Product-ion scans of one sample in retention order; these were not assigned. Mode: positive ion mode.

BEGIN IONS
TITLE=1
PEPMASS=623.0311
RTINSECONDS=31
97.0277 244
113.0582 159
127.0384 319
143.0698 999
166.0860 270
186.0818 176
203.0909 659
221.1030 973
279.1449 225
383.1522 184
413.9743 217
540.0052 248
558.0159 187
623.0300 408
END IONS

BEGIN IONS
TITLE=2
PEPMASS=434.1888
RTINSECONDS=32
110.0962 52
127.0906 57
129.1019 37
169.0979 154
183.1119 63
201.0690 126
215.0873 46
240.1736 45
267.1764 52
272.1478 52
273.1433 37
392.1828 45
434.1886 999
END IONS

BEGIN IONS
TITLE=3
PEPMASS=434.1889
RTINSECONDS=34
127.0858 150
169.0976 151
201.0690 76
240.1696 48
416.1833 51
434.1883 999
END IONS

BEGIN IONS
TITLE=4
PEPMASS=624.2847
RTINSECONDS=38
97.0278 109
120.0817 171
143.0694 535
166.0861 257
185.0809 104
203.0902 204
221.1023 199
279.1447 85
393.9691 59
455.9893 69
475.9983 54
477.9916 56
540.0063 128
622.0286 999
END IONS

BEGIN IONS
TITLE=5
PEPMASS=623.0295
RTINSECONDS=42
127.0745 227
143.0689 753
143.0909 210
185.0838 270
203.0921 489
221.1017 529
222.1022 233
331.9510 198
393.9683 199
455.9829 333
475.9941 200
540.0068 495
558.0189 357
623.0295 999
END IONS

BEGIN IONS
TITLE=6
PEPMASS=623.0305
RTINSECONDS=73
203.0909 248
221.1016 406
269.9378 241
351.9599 304
393.9749 326
395.9651 243
413.9747 299
415.9767 340
455.9901 328
475.9920 379
477.9898 483
540.0042 918
558.0181 433
623.0322 999
END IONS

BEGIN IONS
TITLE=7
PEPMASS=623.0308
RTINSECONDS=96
269.9377 187
289.9438 240
311.9494 192
331.9549 239
351.9588 197
393.9688 352
413.9753 226
415.9711 164
475.9931 255
477.9883 366
540.0065 848
541.0023 202
558.0149 226
623.0330 999
END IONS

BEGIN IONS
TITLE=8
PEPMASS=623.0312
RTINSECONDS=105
208.9656 145
245.9336 157
331.9568 157
352.0219 156
353.9516 143
393.9680 488
413.9754 213
415.9709 167
455.9885 281
475.9889 395
477.9883 296
540.0048 999
558.0189 233
623.0332 714
END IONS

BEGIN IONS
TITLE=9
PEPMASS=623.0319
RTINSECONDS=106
185.9477 273
309.9516 278
331.9520 339
333.9465 288
351.9608 410
393.9707 473
395.9651 290
413.9767 371
415.9730 457
455.9865 491
477.9871 654
540.0058 999
558.0124 376
623.0299 937
END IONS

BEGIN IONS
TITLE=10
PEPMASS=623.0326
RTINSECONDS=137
274.9402 208
291.9375 167
331.9552 249
349.9644 184
351.9623 191
393.9734 274
413.9760 324
415.9678 280
455.9853 279
475.9937 210
477.9886 321
540.0026 660
558.0208 267
623.0318 999
END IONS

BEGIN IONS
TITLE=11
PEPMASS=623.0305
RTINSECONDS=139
267.9387 179
269.9374 244
289.9432 184
331.9553 185
351.9556 253
393.9684 372
413.9765 397
455.9854 229
457.9776 203
475.9936 339
477.9858 410
540.0052 607
558.0135 294
623.0286 999
END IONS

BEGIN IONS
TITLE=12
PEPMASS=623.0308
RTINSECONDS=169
143.0694 196
289.9392 339
291.9403 155
329.9540 173
331.9546 237
351.9568 165
393.9705 357
413.9746 178
455.9932 188
475.9917 335
477.9900 453
540.0079 513
558.0165 376
623.0306 999
END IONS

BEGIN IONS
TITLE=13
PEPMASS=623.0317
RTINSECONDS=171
143.0693 328
290.9293 255
331.9547 292
351.9571 222
393.9685 278
413.9777 346
415.9754 462
455.9905 242
475.9937 261
477.9879 440
540.0084 999
540.9957 231
558.0156 341
623.0301 992
END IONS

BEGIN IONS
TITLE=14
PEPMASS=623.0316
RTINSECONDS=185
274.9279 196
287.9482 229
289.9398 283
331.9493 279
351.9570 233
393.9704 346
413.9748 287
415.9671 204
457.9747 269
475.9937 309
477.9920 617
540.0076 712
558.0226 291
623.0320 999
END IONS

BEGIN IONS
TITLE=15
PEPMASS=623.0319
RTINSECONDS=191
125.9939 210
274.9289 218
287.9454 228
331.9546 233
333.9486 195
351.9591 431
413.9789 207
455.9861 343
475.9961 397
477.9890 301
493.9958 192
540.0041 758
558.0142 262
623.0353 999
END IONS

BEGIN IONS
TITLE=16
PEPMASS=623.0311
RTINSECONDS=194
125.9887 260
204.9801 300
290.9348 267
331.9519 401
333.9482 243
351.9541 329
393.9717 441
415.9713 329
455.9828 277
475.9936 343
477.9913 637
540.0062 830
558.0198 408
623.0316 999
END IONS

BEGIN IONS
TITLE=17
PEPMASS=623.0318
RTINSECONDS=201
125.9948 193
171.1065 153
204.9735 138
349.9641 149
351.9586 197
353.9547 193
393.9690 361
397.2057 146
455.9861 202
475.9911 136
476.9964 169
477.9873 150
540.0066 421
623.0293 999
END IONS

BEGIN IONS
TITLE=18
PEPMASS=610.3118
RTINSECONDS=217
120.0786 214
129.1083 414
151.0398 174
155.0884 184
273.1839 398
357.2033 326
610.3123 999
END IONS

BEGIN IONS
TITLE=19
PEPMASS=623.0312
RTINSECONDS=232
139.0368 272
215.1380 272
287.9529 302
289.9412 348
291.9355 318
311.9444 285
343.1664 356
393.9648 513
413.9741 552
455.9906 407
477.9968 275
540.0047 999
558.0167 277
623.0300 994
END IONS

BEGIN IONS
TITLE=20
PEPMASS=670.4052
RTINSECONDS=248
136.0759 58
147.0435 415
187.0758 177
188.1649 143
205.0862 999
206.0891 85
262.1416 173
263.1462 121
303.1286 56
333.2153 244
371.2347 67
437.2333 63
538.3016 143
670.4057 819
END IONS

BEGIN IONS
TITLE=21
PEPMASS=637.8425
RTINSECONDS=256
185.1667 153
226.1202 97
229.1540 999
230.1566 266
261.1566 126
327.2132 185
333.0633 313
333.1570 88
359.1741 99
518.3007 99
531.7501 96
545.3085 201
583.3050 326
584.3097 131
END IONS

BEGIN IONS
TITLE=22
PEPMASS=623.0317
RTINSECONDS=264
229.1548 341
267.9376 399
301.1505 401
393.9683 391
413.9805 371
455.9865 473
457.9850 322
464.2218 426
475.9953 484
477.9894 686
540.0052 586
589.2969 355
621.3336 389
623.0328 999
END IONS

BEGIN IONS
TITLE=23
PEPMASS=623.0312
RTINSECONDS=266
301.1532 165
373.1751 999
374.1782 197
392.2003 254
406.2113 185
464.2198 445
465.2234 327
477.9888 381
497.2480 219
540.0054 319
589.3007 678
590.3022 354
621.3261 835
623.0319 421
END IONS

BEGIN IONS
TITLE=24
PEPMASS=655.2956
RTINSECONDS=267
168.0682 91
180.1007 178
204.0861 99
243.1672 89
330.1558 276
331.1618 135
345.1450 303
357.1413 126
358.1508 578
359.1597 999
360.1580 99
482.2283 454
483.2271 122
655.2948 612
END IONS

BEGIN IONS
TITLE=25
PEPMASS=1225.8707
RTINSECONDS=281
337.2504 34
355.2634 638
356.2661 184
357.2681 29
373.2742 999
374.2771 308
375.2801 35
391.2837 110
392.2892 31
799.5699 125
800.5739 89
817.5811 433
818.5845 202
819.5897 51
END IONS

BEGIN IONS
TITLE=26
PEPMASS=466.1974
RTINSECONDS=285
105.0703 68
189.1012 65
251.1796 72
290.1335 76
297.1292 76
346.1549 81
390.1526 64
397.3075 85
406.1778 124
411.2882 95
427.2430 65
429.3014 159
451.1753 73
466.1975 999
END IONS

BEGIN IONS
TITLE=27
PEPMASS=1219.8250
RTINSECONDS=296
245.1537 40
271.1693 55
335.2364 126
353.2481 881
354.2515 267
371.2591 458
372.2633 104
389.2699 878
390.2721 271
407.2801 225
408.2829 55
813.5526 999
814.5541 418
815.5574 116
END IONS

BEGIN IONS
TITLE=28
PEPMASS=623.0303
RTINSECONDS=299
215.1368 365
331.9547 277
343.1645 247
351.9621 365
393.9707 301
395.9593 365
413.9766 287
415.9772 388
455.9836 395
475.9914 458
477.9932 548
540.0049 999
558.0229 490
623.0303 768
END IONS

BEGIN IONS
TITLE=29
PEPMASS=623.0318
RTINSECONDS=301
269.9341 154
329.9578 150
331.9489 258
393.9727 291
413.9761 222
420.1845 172
455.9839 495
468.2145 145
477.9906 283
496.0004 145
540.0054 999
541.0136 167
558.0148 228
623.0308 808
END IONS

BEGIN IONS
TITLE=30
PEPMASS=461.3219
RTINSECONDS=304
162.1140 527
177.1343 58
298.1464 54
316.1581 77
387.3126 58
400.1817 114
423.3389 75
459.2449 137
459.3078 129
461.3244 999
END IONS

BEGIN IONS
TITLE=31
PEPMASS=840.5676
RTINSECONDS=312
355.2623 54
356.2674 41
357.2699 18
373.2738 29
374.2763 17
426.3233 24
427.3225 18
428.3269 21
429.2599 20
431.2773 999
432.2804 285
433.2828 48
449.2858 61
840.5667 130
END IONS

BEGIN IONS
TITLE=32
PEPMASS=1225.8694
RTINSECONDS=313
245.1532 34
259.1683 41
355.2625 533
356.2648 201
357.2641 33
370.2073 27
373.2730 999
374.2766 193
391.2823 67
800.5734 31
817.5797 466
818.5872 251
819.5944 89
820.5950 47
END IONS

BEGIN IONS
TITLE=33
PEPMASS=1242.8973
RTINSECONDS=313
355.2620 432
373.2739 999
374.2774 235
391.2827 100
426.3204 635
427.3232 147
431.2756 233
817.5815 176
818.5815 112
819.5859 74
834.6088 466
835.6116 308
836.6107 93
839.5665 92
END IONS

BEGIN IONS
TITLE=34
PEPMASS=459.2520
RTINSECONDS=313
103.0397 38
162.1125 999
163.1180 57
256.1295 60
298.1493 45
400.1752 140
459.2551 196
END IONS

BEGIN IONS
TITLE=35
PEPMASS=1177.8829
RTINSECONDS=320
321.2555 21
339.2680 55
357.2802 999
358.2826 262
359.2848 32
375.2896 169
376.2926 42
749.5707 66
750.5737 38
767.5810 74
768.5843 37
785.5903 87
786.0923 23
786.5945 50
END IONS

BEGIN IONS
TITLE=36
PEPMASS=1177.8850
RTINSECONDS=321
195.1390 27
339.2667 67
357.2787 999
358.2826 277
359.2824 25
375.2895 223
376.2922 40
749.5684 112
750.5734 49
751.5751 26
767.5790 69
768.5830 36
785.5873 72
787.5933 33
END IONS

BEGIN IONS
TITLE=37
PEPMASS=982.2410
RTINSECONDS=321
196.1456 76
201.1663 36
247.1659 65
339.2656 73
357.2787 999
358.2824 292
359.2808 122
375.2911 187
376.2966 55
580.4403 41
589.9563 68
749.5692 111
767.5812 50
785.5922 45
END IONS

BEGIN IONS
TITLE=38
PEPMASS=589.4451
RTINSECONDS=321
124.0745 72
147.1172 46
180.1017 999
181.1069 55
195.1412 69
289.1536 46
301.1572 145
303.1696 838
304.1760 48
343.1654 133
344.1744 97
357.2793 336
358.2793 139
468.2481 145
END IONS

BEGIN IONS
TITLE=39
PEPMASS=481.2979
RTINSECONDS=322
144.0139 39
149.1314 24
162.1128 999
190.0152 29
282.1543 30
324.1614 57
365.3167 48
401.3365 27
426.1937 108
443.3130 24
463.2840 27
465.2896 29
478.3245 21
481.2980 32
END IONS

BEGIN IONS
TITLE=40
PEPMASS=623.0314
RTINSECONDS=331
269.9368 417
291.9361 309
292.9248 324
331.9561 477
353.9544 309
393.9695 597
413.9768 642
455.9871 321
475.9966 381
477.9878 723
540.0042 999
558.0088 738
619.3887 333
623.0295 855
END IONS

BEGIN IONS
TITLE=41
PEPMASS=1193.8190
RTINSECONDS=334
373.2733 46
391.2884 37
413.2663 999
414.2705 296
415.2758 47
432.2833 37
803.5461 265
803.7081 24
804.5392 199
805.5520 77
END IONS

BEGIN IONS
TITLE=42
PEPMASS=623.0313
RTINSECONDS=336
125.9901 319
204.9714 418
244.9140 208
287.9518 367
289.9430 277
290.9244 254
331.9516 229
352.9520 233
393.9690 426
455.9863 323
477.9890 397
540.0054 649
558.0135 227
623.0306 999
END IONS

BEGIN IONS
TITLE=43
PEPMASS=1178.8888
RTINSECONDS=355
189.1628 32
243.2101 23
275.1967 23
339.2671 30
357.2798 999
358.2836 310
359.2838 40
375.2878 163
376.2927 22
393.3026 19
749.5626 22
785.5913 325
786.5952 162
787.5952 50
END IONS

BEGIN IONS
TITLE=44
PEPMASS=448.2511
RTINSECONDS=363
116.0700 41
117.0704 63
131.0842 97
132.0119 160
134.1054 47
143.0813 48
143.1089 63
146.0268 58
157.0985 53
160.0466 43
171.1173 88
388.2356 134
402.2458 114
448.2516 999
END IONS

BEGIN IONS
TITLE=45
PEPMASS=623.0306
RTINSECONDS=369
162.1143 260
287.9497 269
322.2699 369
323.2738 255
336.9564 299
393.9711 484
413.9688 467
415.9725 400
456.0012 504
476.0021 394
477.9880 451
540.0041 904
558.0181 571
623.0317 999
END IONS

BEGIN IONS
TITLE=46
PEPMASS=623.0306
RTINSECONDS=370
162.1115 999
282.2796 245
289.9402 185
300.2855 170
322.2730 658
329.9588 214
331.9529 195
351.9599 279
393.9675 281
413.9760 233
475.9922 363
477.9870 195
540.0030 374
623.0341 677
END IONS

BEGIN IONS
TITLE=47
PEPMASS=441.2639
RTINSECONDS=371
98.9826 393
155.0106 999
173.0198 267
191.1794 166
229.0483 408
268.2623 286
269.2432 149
299.2588 923
300.2608 339
367.2271 121
379.2268 160
422.2639 181
439.3567 112
441.2622 144
END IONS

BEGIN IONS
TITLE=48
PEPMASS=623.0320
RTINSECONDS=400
155.0088 185
229.0435 202
393.9685 132
455.9872 113
475.9876 112
477.9886 227
540.0067 699
558.0218 261
559.0127 192
623.0296 999
END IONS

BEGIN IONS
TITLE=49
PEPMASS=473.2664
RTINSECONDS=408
195.0011 357
308.9433 198
313.2737 756
353.2725 151
415.2250 306
431.1865 124
433.2285 999
449.1908 198
467.2047 145
473.2674 232
END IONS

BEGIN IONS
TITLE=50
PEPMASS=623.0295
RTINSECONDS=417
269.9354 229
329.9631 283
331.9525 258
332.9291 266
351.9562 244
393.9698 372
413.9784 251
415.9768 286
455.9916 298
475.9930 399
477.9923 325
540.0096 999
558.0212 313
623.0287 859
END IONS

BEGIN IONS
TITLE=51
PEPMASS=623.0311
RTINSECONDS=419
269.9399 338
329.9532 267
331.9548 509
393.9734 320
413.9809 364
415.9820 344
416.9536 215
455.9928 249
457.9857 189
475.9893 591
477.9907 281
540.0070 384
558.0128 330
623.0327 999
END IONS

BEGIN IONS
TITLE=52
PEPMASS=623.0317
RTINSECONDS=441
287.9445 333
321.2397 278
331.9554 347
373.9605 253
393.9738 600
395.9682 234
415.9709 267
455.9870 385
475.9916 363
477.9931 270
540.0031 839
619.3079 404
621.3118 281
623.0296 999
END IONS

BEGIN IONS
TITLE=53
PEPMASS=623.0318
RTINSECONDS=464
287.9481 506
289.9404 393
290.9255 432
301.1566 406
331.9559 450
393.9676 562
414.9612 519
415.9728 372
455.9869 389
475.9950 856
477.9871 679
540.0073 480
558.0182 817
623.0378 999
END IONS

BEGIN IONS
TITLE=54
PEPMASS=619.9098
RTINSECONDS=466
134.0621 231
329.9714 377
393.9738 291
455.9907 260
477.9882 491
507.2560 224
540.0036 999
558.0217 579
END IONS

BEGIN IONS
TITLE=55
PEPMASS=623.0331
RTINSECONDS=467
269.9347 267
291.9409 223
331.9502 352
333.9459 295
351.9576 277
393.9695 412
411.9827 205
455.9806 220
475.9895 269
477.9865 554
519.9973 225
540.0022 782
558.0166 502
623.0290 999
END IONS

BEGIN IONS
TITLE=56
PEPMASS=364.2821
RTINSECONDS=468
362.1883 60
364.2818 999
END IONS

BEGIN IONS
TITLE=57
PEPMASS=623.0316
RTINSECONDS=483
186.9692 210
393.9649 235
395.9752 334
415.9745 281
435.9832 238
455.9811 405
475.9912 479
477.9912 405
540.0021 609
541.0107 377
558.0151 609
623.0307 999
END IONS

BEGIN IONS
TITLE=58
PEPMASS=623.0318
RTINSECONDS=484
323.2562 999
324.2606 175
325.2316 15
325.2620 30
331.9518 20
341.2514 17
351.9560 26
373.9661 18
393.9748 31
413.9738 15
475.9920 18
477.9898 31
540.0134 29
623.0314 43
END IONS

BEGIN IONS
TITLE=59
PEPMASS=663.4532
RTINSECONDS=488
123.1150 59
279.2295 74
323.2555 76
343.1595 93
345.1753 229
346.1747 87
347.1709 213
361.2118 75
363.1862 229
365.1795 83
366.2968 999
367.3011 147
605.4276 61
663.4511 338
END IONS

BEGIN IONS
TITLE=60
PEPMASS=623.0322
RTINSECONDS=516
185.9552 274
254.9288 340
374.2592 415
393.9699 406
415.9734 359
455.9844 247
457.9833 284
475.9991 290
477.9922 659
478.9714 224
540.0085 316
545.4064 336
558.0120 458
623.0332 999
END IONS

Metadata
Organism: Homo sapiens
MS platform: maXis
Study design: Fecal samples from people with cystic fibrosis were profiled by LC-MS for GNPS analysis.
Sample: clinical group: cystic fibrosis; material: feces
Dataset: CF Fecal study
Keywords: cystic fibrosis, fecal
